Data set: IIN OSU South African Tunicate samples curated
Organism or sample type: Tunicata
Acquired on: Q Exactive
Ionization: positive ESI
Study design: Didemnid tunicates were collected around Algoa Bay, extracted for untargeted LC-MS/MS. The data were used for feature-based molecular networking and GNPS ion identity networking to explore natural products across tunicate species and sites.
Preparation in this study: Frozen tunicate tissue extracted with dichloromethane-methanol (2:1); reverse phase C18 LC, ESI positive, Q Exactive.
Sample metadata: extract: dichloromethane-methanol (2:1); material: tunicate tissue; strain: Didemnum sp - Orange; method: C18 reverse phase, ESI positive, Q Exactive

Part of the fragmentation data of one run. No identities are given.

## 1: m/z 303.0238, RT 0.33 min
110.0712,0.023;137.0116,0.106;146.9958,0.095;155.0222,0.044;156.0768,0.034;165.0066,1.000;183.0171,0.180;188.0225,0.024;225.0100,0.646

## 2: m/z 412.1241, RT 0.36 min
94.0651,0.047;101.0597,0.035;116.0469,0.633;159.0280,0.050;160.0368,1.000;160.1079,0.335

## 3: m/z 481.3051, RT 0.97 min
116.0703,0.029;136.0755,0.025;138.0525,0.121;140.0683,0.027;154.0839,0.122;229.1548,0.041;251.1365,1.000;253.1522,0.427;268.1394,0.027;269.1444,0.036

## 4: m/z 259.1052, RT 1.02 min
86.0963,0.036;112.0372,0.076;142.0621,0.030;154.1224,0.160;160.1078,0.113;188.0681,0.196;199.1071,0.039;200.1101,0.137;200.1274,0.435;259.1050,1.000

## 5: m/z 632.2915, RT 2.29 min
86.0963,0.022;116.0705,0.052;167.0815,0.058;195.0761,0.081;196.0576,0.063;259.0746,0.133;293.1106,0.269;390.1638,1.000

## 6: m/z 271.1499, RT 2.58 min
112.0755,0.028;123.0917,0.040;140.0706,0.029;165.0883,1.000;195.0989,0.217

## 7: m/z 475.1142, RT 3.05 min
149.0320,1.000;175.0474,0.033;233.0241,0.855;257.0915,0.029;265.0791,0.186;279.0735,0.033;280.0814,0.051;359.0668,0.934;475.1143,0.458

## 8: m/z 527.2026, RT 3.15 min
105.0334,0.236;246.0912,0.092;248.1062,0.082;260.1061,0.054;262.1225,0.378;290.1165,0.070;333.1227,0.288;408.1440,0.052;495.1757,1.000;527.1967,0.071

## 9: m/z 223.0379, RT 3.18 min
92.9745,0.167;120.0806,0.033;163.0337,0.116;166.0867,0.025;176.9802,0.072;177.1385,0.058;194.9901,0.026;199.9961,0.094;205.1332,0.059;223.0373,1.000

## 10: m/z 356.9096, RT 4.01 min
90.9766,1.000;158.9639,0.051;220.9343,0.710;288.9215,0.329

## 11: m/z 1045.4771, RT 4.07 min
306.1789,0.206;315.0649,0.058;322.9984,0.057;417.2453,0.342;502.2991,0.095;615.3829,0.083;661.3967,0.061;1027.4659,0.068;1040.4120,0.085;1045.4763,1.000

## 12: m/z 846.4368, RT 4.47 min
107.0851,0.033;119.0855,1.000;129.0547,0.027;133.0645,0.026;135.0802,0.282;281.1370,0.085;415.2115,0.286
